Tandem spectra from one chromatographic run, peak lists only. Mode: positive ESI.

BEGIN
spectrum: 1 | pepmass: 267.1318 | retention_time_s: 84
m/z,Intensität
84.0507,164
96.0388,91
110.0439,134
118.0594,114
119.0229,209
121.9652,101
122.0464,121
124.0588,146
136.0515,275
137.0460,96
147.0213,114
150.0450,154
151.0513,999
152.0567,109
161.0750,98
167.0173,144
167.0712,167
169.0742,109
176.9859,139
195.0000,161
204.0808,182
216.0806,93
221.1149,149
225.0716,106
225.0912,93
235.0610,139
245.0481,93
250.0943,154
END

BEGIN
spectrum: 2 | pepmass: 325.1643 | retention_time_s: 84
m/z,Intensität
112.0534,51
125.0449,256
136.0518,48
137.0517,66
147.0874,49
150.0370,53
158.9766,43
193.1018,63
194.9814,46
207.1064,46
208.0961,43
225.1068,381
230.1218,42
232.0656,65
234.8068,45
242.8808,48
249.1903,48
254.0232,45
263.9827,47
265.1371,42
276.9840,49
277.0893,60
278.0594,72
281.1669,65
299.1482,51
304.6783,41
310.1022,40
325.1657,999
END

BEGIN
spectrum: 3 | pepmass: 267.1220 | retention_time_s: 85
m/z,Intensität
88.0121,93
111.0532,76
115.0299,86
118.0604,74
136.0614,103
147.0641,76
151.0515,479
156.9572,76
159.0692,99
166.0962,76
174.1039,105
179.1005,91
187.0651,82
190.8831,84
195.0019,93
196.1164,91
206.0306,78
207.0839,118
210.0941,78
224.0711,97
224.9939,103
226.0530,91
229.0800,91
230.9205,110
239.0113,103
239.1403,86
251.1227,156
267.1257,999
END

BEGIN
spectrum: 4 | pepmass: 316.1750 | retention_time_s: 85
m/z,Intensität
111.0565,101
114.0384,377
114.8917,105
129.0763,144
136.0529,135
140.0370,92
144.0819,94
157.0734,180
164.0627,112
168.0859,110
174.8787,148
185.0743,213
188.0864,94
207.0329,115
207.0605,139
208.0163,97
209.0498,103
215.1222,640
216.1158,144
218.9509,101
229.1361,153
251.1214,175
263.9980,99
280.1104,198
298.1321,168
314.1360,117
314.1973,436
316.1763,999
END

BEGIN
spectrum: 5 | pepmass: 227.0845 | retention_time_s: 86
m/z,Intensität
79.0221,81
84.9254,93
95.0192,81
100.9960,98
101.0323,98
118.9147,77
121.0744,88
125.0068,86
126.0308,421
126.0764,112
130.9779,77
132.0789,103
153.0415,79
155.9545,79
180.0834,194
181.1209,124
181.9350,77
182.0131,86
182.0606,81
182.1038,122
188.8895,88
203.9535,86
210.0592,753
210.0978,98
211.0952,77
212.0466,112
224.1100,77
227.0867,999
END

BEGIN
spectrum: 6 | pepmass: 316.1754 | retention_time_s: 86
m/z,Intensität
86.0653,285
99.0530,117
114.0436,221
125.0533,176
157.0704,130
160.0767,128
165.9657,112
166.9885,130
169.1070,144
185.0741,514
195.1522,117
197.1106,112
207.0000,120
214.1252,128
215.1206,634
216.1178,189
227.1262,123
229.1363,240
230.0853,139
241.0710,120
273.8805,130
275.7008,123
285.1272,120
294.0550,170
298.1501,176
314.1634,224
314.1955,253
316.1728,999
END

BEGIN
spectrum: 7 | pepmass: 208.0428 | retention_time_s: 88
m/z,Intensität
84.9289,63
107.0537,73
116.0271,57
125.9582,32
128.0392,60
132.0087,76
144.0203,149
145.0778,60
147.0634,84
152.9820,83
156.0199,83
159.0699,54
160.9590,42
162.0331,999
163.0089,86
163.0359,162
163.9262,55
164.0487,54
165.8956,60
166.9353,63
166.9964,41
173.1111,42
178.8997,66
186.0032,58
189.0362,68
191.0989,65
194.0527,84
208.0421,919
END

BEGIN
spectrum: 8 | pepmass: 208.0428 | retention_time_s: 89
m/z,Intensität
81.0381,19
107.0237,25
114.0459,21
116.0257,66
130.0313,35
132.9945,22
134.0222,18
144.0211,86
145.0759,18
147.0669,39
148.0781,19
148.9835,19
149.0163,26
151.0614,18
156.0526,20
162.0336,999
162.9937,41
163.0377,77
175.0245,24
176.9775,19
182.0265,18
184.0998,21
184.9635,20
185.1177,25
191.0492,34
191.1221,21
193.0665,20
208.0445,623
END

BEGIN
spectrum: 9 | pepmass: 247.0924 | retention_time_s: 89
m/z,Intensität
110.0407,82
111.0163,84
127.0576,262
128.9365,105
129.0472,143
129.0828,80
132.0573,110
154.0854,80
156.0566,999
157.0599,110
164.0540,65
170.0378,68
172.9978,101
174.0702,466
175.0663,98
178.0628,63
187.0154,63
188.0456,152
198.1187,96
201.0905,68
202.0679,246
212.0514,72
214.0313,112
229.0783,187
230.0601,285
230.1196,70
234.1086,70
247.0927,307
END

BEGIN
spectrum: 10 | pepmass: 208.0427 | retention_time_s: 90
m/z,Intensität
115.0289,10
119.0208,21
125.9603,15
134.0339,16
136.0496,19
140.0482,10
143.9739,12
144.0201,104
146.0203,15
147.0677,18
151.9222,14
159.0465,11
162.0332,999
163.0356,114
170.0388,12
178.0199,10
180.0428,19
186.9454,21
188.0365,13
191.1189,15
196.1004,11
208.0432,695
END

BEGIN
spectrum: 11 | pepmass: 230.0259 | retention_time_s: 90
m/z,Intensität
81.0369,78
84.0510,96
86.0663,69
95.0546,76
99.0146,101
105.0184,101
110.0311,74
121.0749,83
125.0714,78
135.0549,105
136.0697,76
136.9047,94
138.0336,80
139.0318,127
152.0861,80
152.9635,123
172.0735,78
174.0433,92
175.9863,114
183.0868,116
183.9216,85
186.1322,83
195.0793,87
199.0028,132
211.0865,74
211.1164,76
213.0455,83
230.0277,999
END

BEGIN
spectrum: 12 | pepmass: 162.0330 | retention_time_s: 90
m/z,Intensität
76.9736,46
101.0327,50
116.0212,148
119.0002,49
119.0222,60
119.9953,53
121.9406,46
132.0165,52
133.0080,52
133.0294,45
134.0373,52
138.9641,44
144.0200,118
145.0025,48
145.0210,57
146.9425,48
148.9877,46
156.0253,25
162.0337,999
END

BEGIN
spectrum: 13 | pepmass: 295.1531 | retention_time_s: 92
m/z,Intensität
81.0006,43
84.0153,50
91.0234,47
96.0140,43
112.9671,64
114.9155,43
119.0225,98
120.0591,65
121.0384,71
130.0645,68
132.0759,131
136.0504,999
136.8296,48
137.0591,180
143.0079,42
150.0308,42
164.9955,41
166.0647,74
181.0339,63
186.0698,67
200.0997,44
208.9687,52
218.8876,52
249.1388,50
254.1234,52
266.9459,42
271.1092,43
295.1537,480
END

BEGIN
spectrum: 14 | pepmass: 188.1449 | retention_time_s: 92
m/z,Intensität
84.9288,66
88.0811,113
117.9171,71
128.9233,184
142.0426,51
142.0659,51
143.0422,54
144.0224,52
145.9068,54
162.0288,61
164.9594,61
168.9269,56
170.1341,56
171.0174,74
188.1451,999
END

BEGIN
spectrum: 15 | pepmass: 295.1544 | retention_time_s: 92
m/z,Intensität
86.0283,22
86.0657,66
91.0254,32
101.0341,21
119.0264,101
120.0547,33
121.0400,26
122.0418,23
125.0489,25
132.0778,37
136.0517,999
137.0549,110
138.0587,42
145.0417,30
151.0612,25
160.0210,31
166.0668,87
188.1549,23
197.1084,33
201.1016,23
219.0964,32
249.1433,37
250.1433,30
251.1227,29
258.1076,33
276.0159,25
293.1366,83
295.1529,411
END

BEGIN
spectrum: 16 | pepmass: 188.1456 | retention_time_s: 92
m/z,Intensität
82.9477,74
84.0230,93
85.0512,67
88.0827,100
89.9375,74
91.0225,60
100.0465,172
101.0293,93
113.9363,79
114.0309,60
116.0201,77
128.9102,79
128.9275,188
135.9199,72
138.0970,67
143.0458,91
145.9022,58
146.0342,100
148.0417,79
148.0576,144
156.9909,109
162.0319,290
163.9218,100
163.9441,53
170.1312,63
178.0155,93
186.0662,65
188.1451,999
END

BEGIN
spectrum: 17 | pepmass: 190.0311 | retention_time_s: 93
m/z,Intensität
86.9410,120
90.9188,77
97.9468,60
101.0275,102
101.0492,68
105.0438,102
105.9332,83
116.0244,225
130.9781,213
139.9612,102
144.0164,51
144.9715,65
149.9395,85
158.0543,100
162.0338,999
164.0516,74
167.9534,114
168.0299,120
172.0226,88
188.0489,91
188.1476,63
190.0284,219
END

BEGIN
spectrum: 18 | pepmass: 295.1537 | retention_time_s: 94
m/z,Intensität
86.0658,124
91.0245,29
119.0217,97
120.0532,31
121.0395,28
132.0762,35
136.0513,999
137.0557,119
139.0140,26
150.0665,24
163.0178,30
164.0217,21
165.0587,33
166.0643,54
168.0276,20
177.0413,19
181.0315,61
197.1049,22
211.0125,18
211.0903,35
222.0951,25
231.0481,26
249.1442,41
262.1208,18
270.0208,23
278.1245,45
293.1348,48
295.1514,394
END

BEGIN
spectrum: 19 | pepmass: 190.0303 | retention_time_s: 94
m/z,Intensität
81.0009,52
97.0346,103
101.0284,28
106.0426,50
116.0239,114
121.9390,35
130.9744,139
131.9339,28
134.0345,70
134.9129,53
136.0493,98
136.9962,67
137.1192,64
143.9740,45
144.0225,146
148.0186,114
149.9315,42
155.0549,68
162.0322,999
163.0390,61
164.0470,31
167.0058,39
167.9616,47
173.0319,49
179.0175,67
187.0263,70
190.0268,36
END

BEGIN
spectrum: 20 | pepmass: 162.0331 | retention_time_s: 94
m/z,Intensität
89.0059,5
94.9873,7
116.0236,110
117.0251,20
118.9888,6
128.9759,7
134.0344,82
134.9907,7
135.0394,7
139.0109,13
139.9525,5
144.0198,198
145.0216,13
148.0144,16
149.0151,7
150.9991,5
151.0385,7
159.9963,7
162.0325,999
END

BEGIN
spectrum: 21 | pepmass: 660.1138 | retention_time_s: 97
m/z,Intensität
162.0327,56
170.9792,26
173.9998,68
183.9876,50
184.9872,35
192.0104,21
202.0002,108
208.0405,127
209.0481,19
220.0107,60
245.9909,291
246.9886,25
248.0044,22
252.0087,17
264.0015,195
265.0107,40
282.0165,119
344.0787,16
350.0211,24
359.0298,20
365.0582,19
393.0545,19
450.1093,23
453.0552,999
454.0587,182
455.0171,17
471.0713,150
472.0912,32
END

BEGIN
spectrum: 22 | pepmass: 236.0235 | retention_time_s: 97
m/z,Intensität
117.0253,42
120.0576,43
126.0289,49
135.0441,53
144.0216,162
148.0157,47
149.9434,68
150.0682,43
162.0330,999
171.9896,44
174.0049,97
180.0453,53
183.9849,92
190.0309,200
191.0986,50
201.9952,192
203.0032,44
203.9519,54
205.9957,65
207.0072,50
208.0437,58
217.9954,119
220.0074,146
225.0902,65
226.8407,43
227.0218,137
233.9700,46
236.0226,495
END

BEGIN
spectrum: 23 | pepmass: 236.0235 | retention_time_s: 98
m/z,Intensität
130.0617,91
132.0213,91
137.0847,77
138.0315,77
140.0307,100
144.0185,195
144.9639,79
155.0584,75
162.0327,929
163.0376,131
165.0520,85
173.9998,317
180.0422,147
181.9759,102
188.9958,81
190.0288,180
191.0334,83
196.0229,89
199.9535,77
199.9863,164
201.9981,195
204.1096,81
206.9638,91
207.9854,95
217.9878,97
221.0070,307
227.0173,147
236.0262,999
END

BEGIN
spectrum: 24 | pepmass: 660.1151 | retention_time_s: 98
m/z,Intensität
162.0340,130
171.9858,31
173.0644,34
174.0012,74
176.0099,32
183.9909,86
199.9816,158
201.9998,208
208.0438,113
210.0254,28
217.9913,28
220.0151,60
245.9918,633
246.9926,50
252.0001,30
255.0123,31
259.1193,29
261.0895,31
264.0034,427
282.0157,177
303.1566,35
453.0550,999
454.0584,348
464.9060,31
468.1657,36
471.0697,184
509.0115,29
658.2798,38
END

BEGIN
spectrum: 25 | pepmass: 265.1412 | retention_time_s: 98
m/z,Intensität
86.0592,34
104.0253,75
105.0276,52
115.0621,30
118.0585,54
120.0542,999
121.0576,85
133.0793,27
142.0793,27
146.0399,34
150.0296,39
162.0307,54
165.0381,36
165.0850,27
166.0639,28
168.0587,31
186.0387,26
187.0978,31
189.0747,26
191.0681,34
194.1106,35
201.9971,27
206.0827,27
209.8523,26
230.0076,41
244.1450,30
262.8947,28
265.1413,272
END

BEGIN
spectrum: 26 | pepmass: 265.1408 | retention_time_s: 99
m/z,Intensität
85.0731,12
102.0363,12
110.9490,13
118.0582,68
119.0592,17
120.0543,999
121.0579,125
138.0785,12
138.9809,13
145.0529,15
164.0498,29
165.0665,14
167.0152,13
171.0054,14
174.0002,21
179.0570,12
183.9838,20
201.9992,19
208.0342,14
219.1305,27
220.1211,14
221.0794,20
228.0677,13
245.9922,36
246.0553,17
251.1323,13
256.1321,12
265.1392,266
END

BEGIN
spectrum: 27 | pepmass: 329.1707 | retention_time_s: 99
m/z,Intensität
114.0397,90
120.0531,67
126.0317,55
126.0645,51
134.0329,54
144.0232,82
151.0699,55
162.0329,296
166.9980,59
179.0499,55
190.0306,141
199.0972,117
199.9816,144
200.0271,53
210.0911,121
216.0852,59
218.0018,51
229.1368,123
245.9945,56
263.9990,95
282.0118,223
283.1475,91
310.0092,59
310.2146,71
311.1609,106
326.1382,62
327.1288,87
329.1714,999
END

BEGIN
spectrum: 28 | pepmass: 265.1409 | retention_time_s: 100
m/z,Intensität
84.0517,16
86.0637,16
103.0235,30
118.0574,22
120.0544,999
121.0580,210
121.9138,16
160.9334,17
174.0781,22
177.0269,17
190.0049,27
202.0006,28
203.0821,20
205.1136,19
206.2609,18
216.8617,17
219.1317,42
220.0122,23
220.1343,24
235.0949,19
245.9924,63
246.0614,22
247.1297,24
248.0603,22
248.1617,41
255.0915,18
259.1097,16
265.1414,406
END

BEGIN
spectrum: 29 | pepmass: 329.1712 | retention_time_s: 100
m/z,Intensität
110.0452,45
114.0363,73
143.0652,49
143.0932,43
162.0330,96
163.0353,44
169.1085,47
171.0969,48
172.0993,44
205.0786,43
217.9680,52
226.1034,83
229.1397,212
230.1423,77
245.9938,121
250.1451,45
257.1149,59
262.0323,76
262.1021,56
264.0104,85
269.9970,54
280.1230,44
299.0930,60
304.1029,47
312.1286,65
312.1590,49
327.1859,58
329.1700,999
END

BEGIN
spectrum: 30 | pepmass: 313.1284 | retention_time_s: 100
m/z,Intensität
122.0366,104
128.0458,132
146.0754,126
153.0021,96
163.0206,111
174.9821,102
180.0584,104
186.1057,102
208.0760,187
218.0614,104
223.0945,100
235.0932,350
236.0757,632
237.0818,130
253.1040,482
254.1108,198
260.0765,450
264.0623,96
273.9219,113
274.0924,117
278.0887,999
288.1402,104
294.1155,119
295.1194,102
296.1149,100
303.1096,96
311.1515,330
313.1313,313
END

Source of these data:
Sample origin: Homo sapiens
Acquired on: maXis
Sample: treatment: storage in 100% ethanol; material: feces on swab
Project: 20200205 FecalKit LCMS Evaluation
Keywords: fecal, swabs
